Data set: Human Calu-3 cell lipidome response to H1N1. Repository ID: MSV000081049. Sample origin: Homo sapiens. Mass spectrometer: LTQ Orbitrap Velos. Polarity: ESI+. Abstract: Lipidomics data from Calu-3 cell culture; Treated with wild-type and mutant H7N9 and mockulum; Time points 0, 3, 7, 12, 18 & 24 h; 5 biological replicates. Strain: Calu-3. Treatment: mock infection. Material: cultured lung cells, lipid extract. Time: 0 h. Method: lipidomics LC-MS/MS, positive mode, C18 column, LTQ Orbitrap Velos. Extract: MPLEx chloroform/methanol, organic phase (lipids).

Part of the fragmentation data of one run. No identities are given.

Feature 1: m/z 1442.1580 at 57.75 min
720.6497 <679>
721.6506 <1000>
722.6516 <401>
723.5790 <27>
734.7333 <96>
735.6454 <157>
736.6477 <73>
903.6614 <57>
904.7346 <102>
905.7217 <38>
1382.2883 <30>
1383.1636 <49>

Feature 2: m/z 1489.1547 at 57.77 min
718.6154 <23>
719.6143 <29>
720.6456 <140>
744.6762 <1000>
745.6746 <827>
746.6586 <585>
758.6887 <146>
759.7535 <98>
760.6619 <73>
770.6691 <151>
771.7271 <31>
784.7063 <29>
927.7152 <78>
928.7323 <63>
929.7823 <38>
1430.1753 <37>
1431.2599 <43>

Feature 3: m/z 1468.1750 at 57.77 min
720.6821 <668>
721.6548 <1000>
722.6501 <570>
723.6600 <150>
734.6517 <99>
735.7300 <159>
736.7317 <55>
745.6865 <121>
746.7083 <748>
747.6868 <959>
748.6847 <439>
759.7462 <39>
760.7077 <133>
761.7030 <159>
762.6703 <87>
903.7881 <46>
904.8137 <70>
929.7698 <55>
930.7919 <97>
931.7948 <61>
1408.2174 <72>
1409.3253 <51>

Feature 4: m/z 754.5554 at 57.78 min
91.0529 <78>
93.0686 <101>
95.0842 <147>
105.0684 <55>
107.0840 <99>
109.0996 <78>
119.0836 <86>
121.0995 <133>
133.0989 <54>
135.1147 <66>
146.9795 <72>
164.0062 <78>
184.0706 <55>
266.2802 <160>
267.2837 <162>
364.2561 <156>
365.2588 <208>
366.2619 <93>
389.2992 <507>
390.3027 <1000>
391.3057 <694>
591.5251 <53>

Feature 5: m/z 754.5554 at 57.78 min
364.3022 <1000>
365.2629 <992>
366.3532 <326>
367.3805 <82>
389.2870 <359>
390.3394 <478>
391.3440 <270>
464.3305 <197>
466.5359 <99>
537.3870 <105>
571.5187 <66>
592.6870 <138>
694.6613 <89>
695.5690 <506>
696.5237 <133>
697.5349 <89>
711.4882 <88>
712.7926 <101>
725.1459 <81>
726.2159 <68>
735.5393 <367>
736.5197 <314>

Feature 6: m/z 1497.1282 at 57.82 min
720.5389 <162>
721.7119 <325>
722.7157 <347>
723.7366 <142>
734.8213 <184>
735.6288 <84>
748.4175 <101>
749.7036 <122>
767.3908 <155>
775.7687 <92>
776.8083 <196>
777.8201 <277>
1125.2501 <1000>
1126.2252 <758>
1127.0828 <239>
1133.9132 <101>
1137.5958 <152>
1138.6509 <762>
1139.3965 <780>
1231.1669 <85>
1439.3086 <100>
1494.0061 <101>

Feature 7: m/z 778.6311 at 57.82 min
95.0845 <49>
104.1061 <62>
105.0684 <48>
135.1148 <37>
184.0704 <1000>
185.0737 <303>
186.0747 <277>
187.0782 <61>
295.3098 <38>
371.0840 <40>
379.4016 <32>
386.2747 <63>
389.2999 <105>
425.9962 <40>
426.8588 <34>
444.0683 <36>
686.6312 <41>
728.1478 <35>

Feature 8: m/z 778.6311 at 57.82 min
183.9787 <104>
186.0449 <66>
292.2387 <64>
385.2160 <173>
386.2833 <291>
387.3693 <233>
389.3772 <310>
390.2414 <1000>
391.1199 <52>
392.2507 <528>
393.3214 <645>
394.3903 <476>
430.2116 <30>
464.3885 <91>
490.4739 <40>
563.5968 <47>
593.5568 <38>
637.5885 <181>
658.0524 <78>
659.6329 <48>
719.7069 <113>
760.6621 <581>

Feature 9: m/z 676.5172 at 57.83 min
95.0844 <47>
109.0999 <28>
239.2334 <27>
257.2441 <59>
266.2803 <90>
285.2385 <124>
313.2694 <1000>
364.2562 <142>

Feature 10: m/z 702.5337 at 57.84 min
95.0844 <44>
97.1000 <28>
109.0998 <34>
121.0996 <30>
135.1150 <33>
149.1304 <21>
247.2386 <22>
265.2491 <34>
266.2805 <83>
313.2695 <224>
339.2847 <1000>
364.2565 <154>
390.2717 <30>

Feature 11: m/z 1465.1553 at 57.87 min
718.6567 <121>
719.7820 <69>
720.5895 <1000>
721.6390 <277>
732.6335 <27>
734.6665 <114>
735.6431 <30>
744.6165 <690>
745.6380 <224>
746.6194 <211>
747.6421 <33>
758.6432 <153>
759.6854 <41>
903.8821 <31>
927.6124 <84>
1405.0784 <76>
1406.2087 <28>

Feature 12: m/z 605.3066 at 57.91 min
121.0996 <45>
159.0782 <101>
193.0383 <86>
213.1607 <117>
215.1398 <261>
223.0486 <244>
225.0642 <34>
241.0591 <78>
243.1710 <102>
271.2018 <549>
279.1106 <1000>
281.1261 <36>
297.1208 <143>
335.1726 <440>
343.0815 <85>
361.0913 <59>
399.1432 <39>
417.1531 <33>
437.1219 <35>
493.1835 <63>
549.2445 <39>
605.3065 <467>

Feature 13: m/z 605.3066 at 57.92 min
163.1921 <298>
179.1686 <363>
181.2215 <382>
193.2098 <354>
195.0930 <282>
205.2451 <177>
248.2343 <206>
265.3022 <1000>
279.0351 <494>
294.1959 <222>
319.2448 <415>
322.3141 <311>
335.1461 <475>
339.3056 <702>
341.3521 <528>
343.1277 <175>
376.3792 <171>
399.0141 <261>
493.4906 <355>
527.6187 <252>
531.7465 <339>
549.8279 <438>

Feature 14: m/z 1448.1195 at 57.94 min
344.7310 <126>
504.3234 <161>
506.6757 <146>
594.8553 <101>
603.7013 <383>
612.2143 <92>
691.4442 <150>
703.5928 <542>
722.2050 <556>
728.5366 <480>
730.7955 <365>
744.7478 <1000>
745.8555 <129>
875.0851 <101>
927.7329 <272>
1056.6241 <233>
1097.7462 <137>
1172.6935 <186>
1342.2616 <400>

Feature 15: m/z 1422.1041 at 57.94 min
299.3720 <133>
519.1272 <124>
1226.5841 <390>
1388.7006 <295>
1393.1715 <1000>

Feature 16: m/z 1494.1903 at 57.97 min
720.6814 <26>
745.8772 <32>
746.7282 <791>
747.6688 <1000>
748.6533 <226>
760.6594 <140>
761.6821 <161>
762.6528 <31>
929.7677 <51>
930.7292 <81>
931.7360 <20>
1434.2465 <45>
1435.3248 <25>

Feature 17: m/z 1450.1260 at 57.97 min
703.5427 <232>
704.7835 <375>
706.4969 <435>
718.5787 <710>
719.4486 <100>
720.7042 <329>
730.5725 <127>
732.7415 <941>
744.6401 <647>
746.6760 <837>
747.7117 <1000>
760.6910 <151>
771.4385 <101>
772.7622 <137>
789.6350 <120>
915.7234 <128>
929.7975 <449>
1209.5883 <152>
1377.4976 <94>
1390.6460 <118>
1391.3710 <153>
1396.1757 <112>

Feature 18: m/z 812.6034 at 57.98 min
184.0629 <1000>
502.4402 <26>
524.4334 <42>
627.6156 <56>
628.9319 <21>
629.6633 <107>
753.7645 <142>

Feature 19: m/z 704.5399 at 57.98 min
93.0685 <65>
95.0843 <200>
96.0877 <70>
97.0999 <162>
107.0842 <64>
109.0997 <139>
111.1155 <80>
121.0995 <140>
122.1030 <72>
135.1147 <141>
136.1183 <80>
149.1302 <55>
184.0706 <722>
266.2804 <231>
267.2842 <276>
268.2876 <125>
339.2845 <606>
340.2880 <1000>
341.2911 <673>
364.2562 <105>
365.2587 <163>
366.2616 <92>

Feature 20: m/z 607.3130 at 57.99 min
223.0484 <65>
224.0517 <47>
241.0591 <37>
242.0626 <32>
279.1105 <290>
280.1138 <401>
281.1163 <240>
297.1206 <59>
298.1245 <61>
299.1265 <44>
336.1766 <40>
337.1780 <39>
343.0796 <28>
344.0844 <45>
345.0871 <30>
362.0955 <30>
363.0966 <23>
400.1465 <22>
494.1869 <37>
495.1895 <69>
551.2525 <49>
607.3125 <1000>

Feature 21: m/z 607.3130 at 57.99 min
138.0036 <284>
225.0527 <447>
241.2943 <387>
242.0951 <204>
263.2726 <188>
280.1824 <1000>
297.2038 <310>
298.2967 <519>
299.3177 <225>
299.9784 <226>
337.3604 <432>
341.0944 <242>
343.1812 <282>
344.2775 <905>
345.1016 <334>
429.4015 <285>
487.4418 <368>
493.2320 <323>
494.2189 <606>
495.4157 <546>
551.3142 <501>
589.5849 <171>

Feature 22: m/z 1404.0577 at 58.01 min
339.2968 <162>
364.2709 <324>
365.2941 <21>
390.2150 <53>
462.2079 <75>
561.5435 <101>
684.6776 <94>
701.6624 <56>
702.6622 <1000>
703.5497 <32>
924.7565 <543>
951.1000 <33>

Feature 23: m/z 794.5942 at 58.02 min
184.0569 <1000>
265.2798 <110>
448.0852 <50>
526.9519 <218>
653.6703 <136>
708.8530 <47>
710.7290 <50>
733.0457 <115>
735.6827 <1000>

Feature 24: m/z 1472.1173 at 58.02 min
720.6230 <164>
721.7661 <326>
722.6177 <916>
723.6128 <644>
724.7512 <517>
725.6671 <638>
736.8331 <231>
737.6498 <155>
746.4711 <241>
747.8795 <618>
748.7231 <673>
749.6178 <580>
750.6898 <1000>
751.7283 <185>
762.8271 <219>
769.7339 <304>
770.6810 <205>
906.6320 <185>
930.7516 <134>
931.7495 <221>
932.9048 <276>
1412.2974 <223>

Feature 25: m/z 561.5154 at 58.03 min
91.0527 <34>
93.0687 <287>
95.0843 <533>
97.0636 <305>
97.0999 <224>
107.0842 <220>
109.0997 <325>
111.0789 <43>
111.1153 <94>
119.0834 <30>
121.0994 <391>
123.1149 <134>
135.1148 <361>
137.1300 <40>
149.1298 <99>
163.1460 <37>
191.1758 <29>
261.2541 <40>
265.2490 <43>
279.2642 <1000>
543.5032 <62>
561.5143 <136>

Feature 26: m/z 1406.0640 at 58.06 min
339.3404 <187>
340.3533 <83>
364.2346 <221>
365.3383 <123>
561.7963 <194>
562.6791 <152>
589.2988 <284>
684.4194 <51>
689.2849 <59>
702.8080 <381>
703.4711 <1000>
704.5574 <683>
785.4509 <63>
786.1418 <44>
801.3740 <267>
802.4207 <168>
822.0157 <84>
925.8860 <93>
926.7332 <340>
1153.6072 <555>
1154.5128 <488>
1192.2384 <70>

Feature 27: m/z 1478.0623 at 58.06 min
718.6323 <126>
720.6548 <185>
732.6617 <690>
733.6798 <114>
734.5599 <77>
744.7902 <30>
746.1328 <198>
746.7906 <1000>
747.7334 <73>
758.7712 <126>
759.8092 <48>
760.8556 <235>
776.6699 <50>
913.7811 <33>
915.8000 <79>
929.8154 <63>
941.6748 <51>
1104.7842 <53>
1105.4504 <36>
1117.0880 <53>
1118.0385 <39>
1419.2559 <68>

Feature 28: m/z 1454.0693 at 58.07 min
96.8632 <42>
153.1189 <40>
179.9431 <38>
184.0704 <1000>
185.0748 <112>
264.7557 <38>
270.9565 <42>
299.3577 <42>
386.4380 <50>
448.6954 <49>
503.3303 <48>
633.6821 <46>
639.0544 <48>
678.8194 <47>
1064.1891 <42>
1161.0463 <38>
1228.1506 <42>
1263.5258 <83>
1263.6902 <57>
1298.5024 <135>
1408.8188 <43>

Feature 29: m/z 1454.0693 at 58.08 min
364.3227 <83>
421.0730 <165>
621.5897 <45>
707.6953 <260>
719.7032 <262>
720.7361 <744>
721.6079 <1000>
723.7142 <112>
732.6903 <474>
733.6201 <286>
734.7426 <906>
737.2278 <218>
746.8198 <150>
747.8545 <327>
749.9839 <46>
752.8652 <311>
836.5350 <121>
917.8295 <287>
1235.0736 <93>
1304.3230 <156>
1394.2064 <162>
1448.3582 <101>

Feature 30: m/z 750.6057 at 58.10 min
124.9982 <36>
184.0707 <1000>
185.0741 <415>
186.0749 <420>
187.0785 <88>

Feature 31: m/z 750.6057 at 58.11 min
184.0737 <1000>
185.0598 <532>
186.0369 <611>
187.0302 <115>
188.1043 <53>
364.2993 <125>
387.3590 <68>
390.2463 <188>
412.2863 <20>
707.5601 <190>
708.6913 <38>
732.7927 <22>
738.6215 <29>

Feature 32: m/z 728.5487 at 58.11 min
164.8987 <61>
222.1487 <53>
265.1860 <177>
339.2028 <148>
390.3657 <239>
432.3308 <190>
460.0567 <98>
486.1417 <96>
564.5091 <153>
596.6161 <68>
604.7213 <173>
670.4016 <287>
684.4631 <1000>
710.8251 <261>

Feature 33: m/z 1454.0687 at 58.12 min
463.1352 <74>
643.0491 <87>
693.5624 <80>
706.5536 <106>
718.5405 <95>
720.6906 <1000>
721.8000 <383>
722.6633 <110>
732.5653 <95>
733.6421 <684>
734.5729 <147>
747.5803 <396>
752.7668 <235>
811.1091 <61>
890.4373 <218>
931.0214 <234>
1116.6818 <62>
1212.1495 <72>
1226.5950 <59>
1316.9960 <88>
1328.5200 <87>
1393.0670 <122>

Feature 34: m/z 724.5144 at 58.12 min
95.0843 <103>
97.0635 <56>
97.0999 <45>
109.0997 <60>
120.9645 <417>
121.0994 <80>
135.1148 <80>
145.9957 <81>
164.0060 <552>
184.0706 <1000>
185.0742 <380>
186.0749 <360>
187.0783 <56>
265.2487 <38>
279.2644 <285>
386.2380 <60>
417.2319 <53>
441.2314 <194>
561.5152 <127>
583.4974 <142>
601.5078 <38>
681.4727 <345>

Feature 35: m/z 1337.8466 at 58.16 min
696.1110 <317>
734.3623 <298>
783.4196 <266>
868.6572 <186>
1320.2806 <1000>

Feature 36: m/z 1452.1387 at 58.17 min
704.6186 <41>
706.6595 <396>
720.6885 <1000>
721.8025 <116>
730.8016 <57>
732.7226 <443>
734.5592 <248>
735.3331 <43>
746.7473 <499>
747.6207 <77>
750.7365 <122>
760.7739 <93>
774.6021 <50>
824.2329 <111>
890.1230 <90>
903.8237 <104>
915.7532 <182>
930.8645 <62>
1168.9912 <41>
1181.0752 <57>
1393.3528 <179>
1394.0089 <125>

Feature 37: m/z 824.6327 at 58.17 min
184.0431 <1000>
538.7728 <141>
641.5404 <124>
701.4657 <241>
730.6304 <46>
764.5951 <160>
768.4871 <102>
781.2957 <122>
787.6584 <31>
806.9324 <200>

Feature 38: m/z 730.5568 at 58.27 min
95.0844 <21>
97.0999 <22>
184.0705 <517>
293.2990 <39>
339.2845 <607>
340.2878 <1000>
341.2909 <528>
390.2716 <94>
391.2746 <151>
392.2772 <83>
712.5423 <29>

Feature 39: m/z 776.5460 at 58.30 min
93.0689 <30>
105.0689 <21>
124.9981 <23>
184.0705 <1000>
185.0741 <254>
186.0747 <175>
294.3115 <81>
385.2683 <216>
392.2902 <47>
677.2441 <21>

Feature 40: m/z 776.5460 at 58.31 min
184.0452 <47>
186.0584 <28>
385.2330 <305>
392.2823 <1000>
591.5858 <84>
733.6365 <27>
758.5481 <188>

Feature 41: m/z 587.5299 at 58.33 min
91.0531 <245>
93.0687 <433>
95.0843 <1000>
97.0636 <280>
97.0999 <326>
105.0684 <226>
107.0840 <348>
109.0997 <640>
111.1153 <100>
119.0840 <262>
121.0995 <621>
123.0787 <123>
123.1149 <209>
133.0993 <279>
135.1149 <465>
147.1141 <147>
149.1307 <162>
161.1305 <148>
287.2682 <86>
305.2787 <234>
569.5213 <144>
587.5286 <191>

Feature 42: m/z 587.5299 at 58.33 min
137.1717 <34>
161.1779 <151>
203.1200 <55>
223.0921 <38>
264.9573 <46>
275.3036 <205>
287.0979 <119>
301.3775 <102>
305.2867 <600>
311.0549 <60>
403.3685 <194>
490.0012 <163>
513.7784 <202>
558.8672 <126>
569.5294 <502>
570.5824 <1000>

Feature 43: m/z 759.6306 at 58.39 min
184.0417 <1000>
185.1097 <61>
283.1420 <22>
292.3342 <26>
294.2381 <42>
491.4579 <22>
505.6704 <38>
617.8021 <22>
618.6445 <489>
619.8306 <27>
700.3375 <31>
741.8590 <215>

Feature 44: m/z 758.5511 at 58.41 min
184.0775 <229>
294.3562 <1000>
448.3691 <50>
617.5667 <29>
634.7623 <27>
635.6066 <33>
698.6409 <24>

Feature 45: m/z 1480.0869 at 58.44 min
720.7634 <704>
721.7751 <598>
722.6434 <129>
733.7802 <79>
734.5841 <700>
735.6165 <1000>
736.6543 <241>
746.6111 <791>
747.8335 <971>
748.8220 <489>
749.7462 <261>
760.7864 <402>
761.7166 <593>
762.6597 <151>
774.7684 <91>
775.7943 <256>
918.7377 <109>
930.8101 <119>
943.5815 <78>
944.6906 <133>
945.8575 <82>
1422.2587 <187>

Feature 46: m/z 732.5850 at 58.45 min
184.0497 <317>
289.2647 <130>
292.3419 <147>
441.4327 <94>
463.4729 <428>
464.2791 <44>
477.9076 <46>
491.4449 <103>
549.3250 <112>
558.6320 <56>
595.6956 <114>
607.8110 <420>
609.4727 <140>
612.5180 <140>
633.5972 <137>
634.6365 <1000>
635.5689 <121>
714.8014 <252>
729.2529 <280>

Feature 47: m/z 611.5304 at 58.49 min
91.0529 <208>
93.0686 <325>
95.0843 <499>
97.0634 <313>
97.0998 <195>
105.0686 <177>
107.0841 <253>
109.0997 <313>
119.0837 <165>
121.0995 <408>
123.1149 <108>
131.0831 <98>
133.0990 <128>
135.1148 <292>
203.1760 <96>
283.2578 <180>
284.2626 <208>
285.2161 <125>
307.2949 <1000>
355.0647 <123>
356.0636 <139>
611.5292 <409>

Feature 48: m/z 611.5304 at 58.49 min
201.1667 <51>
203.0904 <110>
267.1884 <42>
269.1864 <193>
271.2362 <46>
279.2833 <57>
283.2768 <43>
285.1591 <150>
287.3139 <54>
305.2337 <104>
307.2521 <1000>
311.2725 <32>
325.3509 <37>
355.0926 <119>
356.1232 <117>
409.3730 <32>
427.7950 <45>
453.4491 <77>
519.5948 <222>
537.6140 <182>
575.6274 <34>
593.5214 <263>

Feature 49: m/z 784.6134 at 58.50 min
184.0309 <457>
197.9574 <40>
280.0168 <38>
320.3253 <55>
364.2464 <49>
460.2147 <77>
487.2273 <134>
488.3633 <843>
489.2748 <32>
520.2930 <81>
530.2016 <64>
544.2327 <69>
545.0290 <71>
563.8215 <47>
601.5491 <34>
604.6655 <51>
622.7170 <32>
643.4870 <58>
660.7767 <61>
725.6301 <1000>
740.5750 <32>
742.7345 <35>

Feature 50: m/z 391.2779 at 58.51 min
95.0843 <23>
292.2957 <208>
293.2991 <1000>
391.2748 <313>

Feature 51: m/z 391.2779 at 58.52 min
93.0888 <30>
135.1297 <26>
160.1642 <23>
293.3250 <361>
294.3408 <1000>
355.3918 <24>

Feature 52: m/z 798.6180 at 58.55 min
184.0122 <1000>
185.0049 <233>
185.9995 <70>
591.7225 <63>
613.7070 <48>
615.7156 <35>
657.7759 <191>
711.7212 <43>
738.5914 <51>
739.6375 <277>
740.4139 <20>
755.5820 <304>

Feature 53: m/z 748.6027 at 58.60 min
184.0089 <1000>
184.9900 <297>
185.9878 <136>

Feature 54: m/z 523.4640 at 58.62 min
95.0843 <1000>
97.0999 <239>
109.0997 <623>
111.1153 <102>
123.1151 <305>
137.1305 <121>
151.1463 <26>
184.0700 <61>
211.2023 <77>
221.2227 <20>
239.2329 <29>
523.4642 <150>

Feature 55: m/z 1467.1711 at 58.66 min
720.5883 <917>
721.6277 <322>
734.6671 <156>
735.7325 <54>
746.6107 <1000>
747.6077 <398>
748.6641 <25>
760.6259 <157>
761.6281 <58>
903.6603 <70>
904.7985 <23>
929.6769 <75>
930.6732 <46>
1407.1860 <49>
1408.2012 <46>

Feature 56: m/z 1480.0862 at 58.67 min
361.2127 <100>
390.2454 <171>
392.3108 <319>
587.5524 <94>
611.6348 <75>
720.6960 <497>
728.5628 <551>
732.6622 <109>
733.6477 <187>
734.5682 <642>
746.6490 <952>
747.6527 <383>
748.7155 <169>
752.5841 <1000>
759.7930 <74>
760.6426 <333>
761.6224 <91>
774.6136 <99>
917.7629 <103>
978.9380 <153>
1000.8558 <163>
1421.4106 <88>

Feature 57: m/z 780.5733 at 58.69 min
262.3010 <52>
362.3318 <43>
387.3185 <97>
388.3577 <99>
389.3935 <318>
390.4303 <94>
392.3649 <417>
393.3666 <533>
394.3152 <161>
418.4573 <139>
419.3509 <93>
420.4480 <53>
464.4154 <45>
490.4714 <48>
588.5023 <47>
600.6924 <1000>
602.7006 <169>
618.6707 <369>
639.7002 <145>
647.7203 <75>
721.5873 <810>
762.7758 <406>

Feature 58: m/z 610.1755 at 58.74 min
147.0636 <37>
149.0428 <489>
167.0531 <106>
221.0812 <577>
225.0395 <77>
239.0916 <263>
266.9955 <169>
268.9743 <42>
281.0473 <345>
285.0058 <1000>
299.0575 <423>
326.9612 <48>
339.0343 <25>
344.9719 <154>
355.0652 <808>
359.0237 <26>
400.9789 <284>
415.0310 <73>
418.9893 <156>

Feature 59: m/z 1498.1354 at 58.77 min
486.0519 <38>
585.1920 <37>
722.8557 <120>
734.7887 <150>
735.7462 <162>
739.8677 <200>
747.7844 <251>
748.7059 <1000>
749.7182 <875>
750.6495 <303>
764.8884 <91>
776.7831 <131>
930.7990 <150>
933.7717 <152>
970.8130 <96>
979.0479 <140>
1125.1163 <699>
1439.3925 <146>
1481.1028 <42>

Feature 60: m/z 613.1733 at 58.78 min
149.0426 <357>
221.0811 <375>
222.0813 <297>
223.0775 <226>
239.0915 <154>
282.0467 <161>
283.0441 <160>
285.0057 <287>
286.0059 <287>
287.0030 <355>
288.0032 <181>
299.0572 <173>
300.0580 <195>
301.0551 <175>
302.0560 <142>
355.0652 <398>
356.0659 <901>
357.0632 <952>
358.0633 <1000>
402.9771 <144>
403.9773 <184>
418.0282 <164>

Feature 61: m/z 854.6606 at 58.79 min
184.9474 <48>
266.0039 <43>
291.1608 <99>
360.1103 <60>
451.7036 <55>
464.3274 <117>
490.4449 <1000>
572.5365 <104>
587.1325 <40>
589.6397 <83>
590.5104 <57>
603.3563 <91>
696.3400 <72>
731.5017 <108>
748.5284 <74>
758.3475 <85>
765.6879 <141>
794.8875 <128>
795.5858 <680>
796.7539 <42>
836.0116 <49>
854.6664 <579>

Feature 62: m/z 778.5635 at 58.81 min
91.0530 <56>
93.0686 <60>
95.0844 <60>
105.0684 <44>
107.0842 <54>
109.0996 <41>
119.0838 <51>
121.0994 <55>
131.0839 <46>
133.0992 <48>
135.1148 <42>
147.1136 <20>
294.3113 <116>
361.2682 <47>
387.2837 <1000>
392.2865 <189>

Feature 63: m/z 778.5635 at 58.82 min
364.3123 <27>
387.3589 <488>
392.2893 <1000>
418.3391 <120>
464.3836 <20>
680.6094 <21>
735.7788 <26>
760.6964 <322>
